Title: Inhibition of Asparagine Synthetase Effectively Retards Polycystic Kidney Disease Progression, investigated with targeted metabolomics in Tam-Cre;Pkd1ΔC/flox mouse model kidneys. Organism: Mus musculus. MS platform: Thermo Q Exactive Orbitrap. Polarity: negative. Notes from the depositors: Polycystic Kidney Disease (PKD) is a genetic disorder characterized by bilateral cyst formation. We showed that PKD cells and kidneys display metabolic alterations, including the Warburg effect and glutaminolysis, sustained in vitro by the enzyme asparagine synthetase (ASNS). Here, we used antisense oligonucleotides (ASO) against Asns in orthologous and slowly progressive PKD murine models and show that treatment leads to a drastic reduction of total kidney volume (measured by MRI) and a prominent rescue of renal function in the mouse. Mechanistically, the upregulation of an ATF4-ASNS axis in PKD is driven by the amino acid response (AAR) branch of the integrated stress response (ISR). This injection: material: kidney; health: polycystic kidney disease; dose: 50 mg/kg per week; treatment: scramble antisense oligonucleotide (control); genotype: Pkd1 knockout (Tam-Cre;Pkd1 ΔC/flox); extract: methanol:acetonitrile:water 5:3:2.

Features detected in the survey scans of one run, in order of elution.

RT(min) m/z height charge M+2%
0.66 442.161 1.2e5 - -
0.66 317.115 1.0e5 - -
0.66 79.029 9.8e4 - -
0.66 250.022 9.6e4 - -
0.66 388.149 8.9e4 - -
0.66 426.162 8.9e4 - -
0.66 75.525 7.1e4 - -
0.66 261.985 6.0e4 - -
0.66 173.082 6.8e5 - -
0.66 325.125 5.5e5 - -
0.66 217.048 4.8e5 - -
0.66 73.567 4.7e5 - -
0.66 423.030 3.9e5 - -
0.66 108.012 3.9e5 - -
0.66 375.154 2.9e5 - -
0.66 298.114 2.6e5 - -
0.66 115.040 2.6e5 - -
0.66 318.096 2.4e5 - -
0.66 842.165 2.3e5 - -
0.66 317.147 2.3e5 - -
0.66 818.276 2.2e5 - -
0.66 496.180 1.7e5 - -
0.66 284.099 1.7e5 - -
0.66 219.045 1.5e5 - -
0.66 174.077 1.5e5 - -
0.66 174.088 1.3e5 - -
0.66 480.183 1.2e5 - -
0.66 753.282 1.2e5 - -
0.66 288.076 1.1e5 - -
0.66 223.933 8.5e4 - -
0.66 323.146 8.4e4 - -
0.66 117.021 6.0e4 - -
0.66 283.264 5.9e4 - -
0.66 492.079 5.6e4 - -
0.66 119.035 6.5e5 - -
0.66 220.119 5.9e5 - -
0.66 285.113 5.6e5 - -
0.66 410.127 4.9e5 - -
0.66 116.047 4.8e5 - -
0.66 101.024 4.5e5 - -
0.66 373.149 4.1e5 - -
0.66 306.086 3.9e5 - -
0.66 206.103 3.9e5 - -
0.66 143.035 3.7e5 - -
0.66 146.082 3.3e5 - -
0.66 364.092 1.6e5 - -
0.66 149.046 1.4e5 - -
0.66 446.145 1.2e5 - -
0.66 528.107 1.0e5 - -
0.66 91.004 9.5e4 - -
0.66 264.109 7.7e4 - -
0.67 176.093 6.4e5 - -
0.67 102.056 2.8e5 - -
0.67 162.077 2.4e5 - -
0.67 120.013 2.3e5 - -
0.67 466.124 3.6e5 - -
0.67 293.049 3.3e5 - -
0.67 341.109 2.4e5 - -
0.67 160.936 2.2e5 - -
0.67 401.130 1.7e5 - -
0.67 507.150 1.0e5 - -
0.67 174.955 8.0e4 - -
0.68 225.099 6.3e5 - -
0.68 155.046 3.8e5 - -
0.68 216.124 6.0e5 - -
0.68 282.084 6.0e5 - -
0.68 142.051 5.9e5 - -
0.68 661.613 5.8e5 - -
0.68 335.135 5.4e5 - -
0.68 233.030 4.9e5 - -
0.68 440.739 4.8e5 - -
0.68 112.052 4.4e5 - -
0.68 117.056 4.1e5 - -
0.68 334.076 4.0e5 - -
0.68 156.067 3.9e5 - -
0.68 137.036 3.8e5 - -
0.68 215.092 3.6e5 - -
0.68 176.039 3.6e5 - -
0.68 168.078 3.4e5 - -
0.68 157.087 3.4e5 - -
0.68 369.098 3.2e5 - -
0.68 129.056 3.2e5 - -
0.68 392.073 3.1e5 - -
0.68 432.085 2.8e5 - -
0.68 187.109 2.6e5 - -
0.68 171.066 2.6e5 - -
0.68 217.108 2.5e5 - -
0.68 207.012 2.4e5 - -
0.68 217.119 2.4e5 - -
0.68 185.082 2.3e5 - -
0.68 299.136 1.9e5 - -
0.68 209.067 1.6e5 - -
0.68 159.066 1.3e5 - -
0.68 253.093 1.1e5 - -
0.68 391.105 1.1e5 - -
0.68 169.062 8.6e4 - -
0.68 128.072 8.2e4 - -
0.69 266.089 6.6e5 - -
0.69 219.015 6.3e5 - -
0.69 242.065 6.2e5 - -
0.69 71.014 5.5e5 - -
0.69 85.030 4.4e5 - -
0.69 145.014 4.2e5 - -
0.69 228.049 3.7e5 - -
0.69 271.004 2.7e5 - -
0.69 83.014 2.6e5 - -
0.69 175.025 2.5e5 - -
0.69 168.989 2.5e5 - -
0.69 217.034 2.4e5 - -
0.69 171.103 2.0e5 - -
0.69 163.061 1.9e5 - -
0.69 221.121 1.8e5 - -
0.69 87.045 1.8e5 - -
0.69 222.098 1.7e5 - -
0.69 220.083 9.1e4 - -
0.69 398.120 5.5e5 - -
0.69 181.012 2.3e5 - -
0.69 337.015 2.3e5 - -
0.69 466.107 2.2e5 - -
0.69 273.998 1.7e5 - -
0.69 212.065 1.6e5 - -
0.69 362.081 1.5e5 - -
0.69 213.049 1.3e5 - -
0.69 321.044 1.2e5 - -
0.69 142.012 1.1e5 - -
0.69 101.934 1.1e5 - -
0.69 214.016 1.0e5 - -
0.69 307.102 9.8e4 - -
0.69 285.084 7.6e4 - -
0.70 194.989 6.4e5 - -
0.70 191.995 5.7e5 - -
0.70 370.017 4.8e5 - -
0.70 288.014 4.1e5 - -
0.70 156.028 4.1e5 - -
0.70 480.123 3.5e5 - -
0.70 384.104 2.9e5 - -
0.70 356.001 2.9e5 - -
0.70 246.075 2.5e5 - -
0.70 426.982 2.5e5 - -
0.70 438.004 2.1e5 - -
0.70 520.007 1.9e5 - -
0.70 227.065 1.7e5 - -
0.70 171.048 1.6e5 - -
0.70 222.015 1.4e5 - -
0.70 316.979 1.2e5 - -
0.70 630.113 1.2e5 - -
0.70 296.052 1.1e5 - -
0.70 186.038 9.7e4 - -
0.70 566.043 6.1e4 - -
0.70 701.023 5.5e5 - -
0.70 331.000 5.3e5 - -
0.70 427.019 5.1e5 - -
0.70 413.003 3.7e5 - -
0.70 452.020 3.7e5 - -
0.70 344.979 2.9e5 - -
0.70 574.993 2.8e5 - -
0.70 262.976 2.3e5 - -
0.70 642.981 2.3e5 - -
0.70 509.022 2.3e5 - -
0.70 492.990 2.2e5 - -
0.70 495.006 2.1e5 - -
0.70 508.985 2.1e5 - -
0.70 534.023 2.0e5 - -
0.70 783.026 2.0e5 - -
0.70 170.043 1.8e5 - -
0.70 402.037 1.8e5 - -
0.70 797.041 1.7e5 - -
0.70 656.997 1.7e5 - -
0.70 178.973 1.6e5 - -
0.70 396.972 1.6e5 - -
0.70 724.984 1.6e5 - -
0.70 590.989 1.6e5 - -
0.70 316.984 1.6e5 - -
0.70 478.975 1.5e5 - -
0.70 644.129 1.4e5 - -
0.70 616.026 1.3e5 - -
0.70 672.991 1.2e5 - -
0.70 769.011 1.0e5 - -
0.70 236.065 1.0e5 - -
0.70 591.025 8.6e4 - -
0.70 398.988 8.4e4 - -
0.70 715.038 5.0e5 1 -
0.70 605.004 4.4e5 - -
0.70 560.978 2.3e5 - -
0.70 410.987 2.1e5 - -
0.70 524.959 1.5e5 - -
0.70 740.958 1.3e5 - -
0.70 739.000 1.2e5 - -
0.70 549.997 1.2e5 - -
0.70 688.965 1.2e5 - -
0.70 442.956 1.2e5 - -
0.70 881.003 1.1e5 - -
0.71 456.972 5.7e5 1 -
0.71 620.978 4.0e5 - -
0.71 702.981 2.7e5 - -
0.71 896.977 1.3e5 - -
0.71 784.984 1.2e5 - -
0.71 606.962 1.0e5 - -
0.71 145.098 9.6e4 - -
0.71 453.978 8.5e4 - -
0.71 171.139 8.4e4 - -
0.71 632.000 8.3e4 - -
0.71 617.984 8.1e4 - -
0.71 726.942 7.2e4 - -
0.71 399.980 7.0e4 - -
0.71 283.264 6.8e4 - -
0.71 398.981 6.5e4 - -
0.71 592.983 6.4e4 - -
0.71 374.969 6.4e5 - -
0.71 538.975 5.2e5 1 -
0.71 716.997 5.0e5 1 -
0.71 292.966 4.9e5 - -
0.71 814.974 2.3e5 1 -
0.71 813.016 2.3e5 - -
0.71 830.947 2.2e5 - -
0.71 799.000 2.1e5 - -
0.71 385.991 1.8e5 - -
0.71 800.959 1.7e5 - -
0.71 467.994 1.6e5 - -
0.71 644.939 1.3e5 - -
0.71 115.076 1.2e5 - -
0.71 910.992 1.1e5 - -
0.71 882.961 9.3e4 - -
0.71 496.097 9.0e4 - -
0.71 127.997 9.0e4 - -
0.71 704.939 8.8e4 - -
0.71 371.975 8.8e4 - -
0.71 816.932 8.5e4 - -
0.71 500.014 7.2e4 - -
0.71 321.080 5.7e4 - -
0.71 390.990 5.6e4 - -
0.72 731.012 6.0e5 1 -
0.72 732.971 5.0e5 1 -
0.72 636.952 3.6e5 - -
0.72 828.990 2.7e5 - -
0.72 718.955 2.4e5 - -
0.72 360.953 1.3e5 - -
0.72 622.936 1.2e5 - -
0.72 540.933 9.6e4 - -
0.72 920.938 9.0e4 - -
0.72 303.988 7.5e4 - -
0.72 418.011 6.4e4 - -
0.72 746.986 4.6e5 1 -
0.72 554.949 3.8e5 - -
0.72 666.981 2.1e5 - -
0.72 665.987 1.8e5 - -
0.72 173.104 1.5e5 - -
0.72 734.929 1.3e5 - -
0.72 405.005 8.8e4 - -
0.72 621.981 7.6e4 - -
0.72 565.970 6.3e4 - -
0.73 307.985 1.8e5 - -
0.73 488.920 1.5e5 - -
0.73 838.935 1.2e5 - -
0.73 221.984 1.2e5 - -
0.73 213.086 1.1e5 - -
0.73 66.010 8.8e4 - -
0.73 836.977 7.2e4 - -
0.73 472.946 4.0e5 - -
0.73 390.943 3.2e5 1 -
0.73 390.982 2.0e5 - -
0.73 308.980 1.6e5 - -
0.73 934.953 7.0e4 - -
0.73 114.020 6.8e4 - -
0.73 684.914 6.5e4 - -
0.74 652.966 1.0e5 - -
0.74 210.963 9.7e4 - -
0.74 346.019 7.6e4 - -
0.74 227.102 1.5e5 - -
0.75 109.041 7.2e4 - -
0.75 512.938 6.2e4 - -
0.75 317.977 1.1e5 - -
0.75 230.047 7.2e4 - -
0.75 586.897 7.1e4 - -
0.75 156.995 6.7e4 - -
0.75 854.908 1.2e5 - -
0.75 430.935 8.4e4 - -
0.75 758.889 8.3e4 - -
0.75 208.119 8.1e4 - -
0.75 148.044 7.1e4 - -
0.75 217.034 6.9e4 - -
0.76 428.977 3.1e5 - -
0.76 135.031 2.8e5 - -
0.76 570.923 2.0e5 - -
0.76 144.973 1.6e5 - -
0.76 586.937 1.4e5 - -
0.76 143.979 1.0e5 - -
0.76 377.967 5.5e4 - -
0.76 248.997 2.8e5 - -
0.76 652.926 2.1e5 - -
0.76 576.952 2.1e5 - -
0.76 510.980 2.0e5 - -
0.76 526.954 2.0e5 - -
0.76 846.922 1.5e5 - -
0.76 676.887 1.1e5 - -
0.76 476.939 9.0e4 - -
0.76 742.916 8.0e4 - -
0.76 734.969 7.8e4 - -
0.76 952.885 6.3e4 - -
0.76 555.952 5.9e4 - -
0.77 442.993 6.8e5 1 -
0.77 458.967 6.3e5 1 16
0.77 224.978 6.1e5 - -
0.77 666.942 5.7e5 1 20
0.77 762.960 4.3e5 1 19
0.77 606.942 4.0e5 - -
0.77 688.945 3.6e5 - -
0.77 748.945 3.3e5 1 35
0.77 590.968 3.3e5 1 -
0.77 524.996 3.3e5 1 -
0.77 524.938 3.3e5 - -
0.77 704.918 2.9e5 1 32
0.77 540.912 2.7e5 - -
0.77 166.994 2.5e5 - -
0.77 786.921 2.5e5 - -
0.77 389.988 2.5e5 - -
0.77 264.971 2.4e5 - -
0.77 672.971 2.3e5 - -
0.77 674.929 2.3e5 - -
0.77 690.903 2.3e5 - -
0.77 682.916 2.2e5 1 33
0.77 764.919 2.1e5 1 -
0.77 772.906 2.0e5 - -
0.77 658.955 1.9e5 - -
0.77 756.932 1.9e5 - -
0.77 770.947 1.8e5 - -
0.77 494.949 1.8e5 - -
0.77 706.877 1.7e5 - -
0.77 222.135 1.6e5 - -
0.77 328.984 1.5e5 - -
0.77 754.973 1.4e5 - -
0.77 542.928 1.4e5 - -
0.77 860.937 1.4e5 - -
0.77 324.954 1.3e5 - -
0.77 554.988 1.3e5 - -
0.77 578.910 1.2e5 - -
0.77 712.905 1.2e5 - -
0.77 606.999 1.2e5 - -
0.77 472.985 1.2e5 - -
0.77 950.927 1.1e5 - -
0.77 750.903 1.1e5 - -
0.77 646.934 1.1e5 - -
0.77 127.004 1.0e5 - -
0.77 504.934 1.0e5 - -
0.77 422.930 1.0e5 - -
0.77 748.986 9.9e4 - -
0.77 660.913 9.5e4 - -
0.77 926.966 9.1e4 - -
0.77 862.896 9.0e4 - -
0.77 912.950 8.8e4 - -
0.77 840.893 7.9e4 - -
0.77 668.900 7.7e4 - -
0.77 654.922 7.7e4 - -
0.77 774.864 7.6e4 - -
0.77 616.927 7.5e4 - -
0.77 496.963 7.0e4 - -
0.77 640.888 7.0e4 - -
0.77 780.933 7.0e4 - -
0.77 638.948 6.7e4 - -
0.77 496.907 6.6e4 - -
0.77 836.976 6.5e4 - -
0.77 240.952 6.3e4 - -
0.77 600.934 6.2e4 - -
0.77 608.940 6.0e4 - -
0.77 556.907 5.9e4 - -
0.77 497.957 5.7e4 - -
0.77 690.922 5.5e4 - -
0.77 584.939 6.9e5 1 -
0.77 278.986 6.1e5 - -
0.77 502.935 4.9e5 - -
0.77 346.974 4.1e5 - -
0.77 420.932 4.0e5 - -
0.77 622.915 3.7e5 1 23
0.77 540.970 3.5e5 - -
0.77 696.931 3.2e5 - -
0.77 508.964 3.1e5 - -
0.77 592.926 3.1e5 1 -
0.77 444.951 3.0e5 - -
0.77 614.928 3.0e5 - -
0.77 426.961 2.7e5 - -
0.77 608.900 2.6e5 - -
0.77 778.934 2.4e5 - -
0.77 556.944 2.4e5 - -
0.77 844.963 2.0e5 - -
0.77 788.880 1.6e5 - -
0.77 412.946 1.5e5 - -
0.77 868.924 1.3e5 - -
0.77 794.908 1.3e5 - -
0.77 93.021 1.2e5 - -
0.77 113.993 1.2e5 - -
0.77 698.929 1.1e5 - -
0.77 870.883 1.1e5 - -
0.77 622.973 1.1e5 - -
0.77 884.898 1.0e5 - -
0.77 648.892 9.0e4 - -
0.77 480.933 8.8e4 - -
0.77 876.912 8.6e4 - -
0.77 332.958 8.3e4 - -
0.77 610.898 7.5e4 - -
0.77 936.912 7.2e4 - -
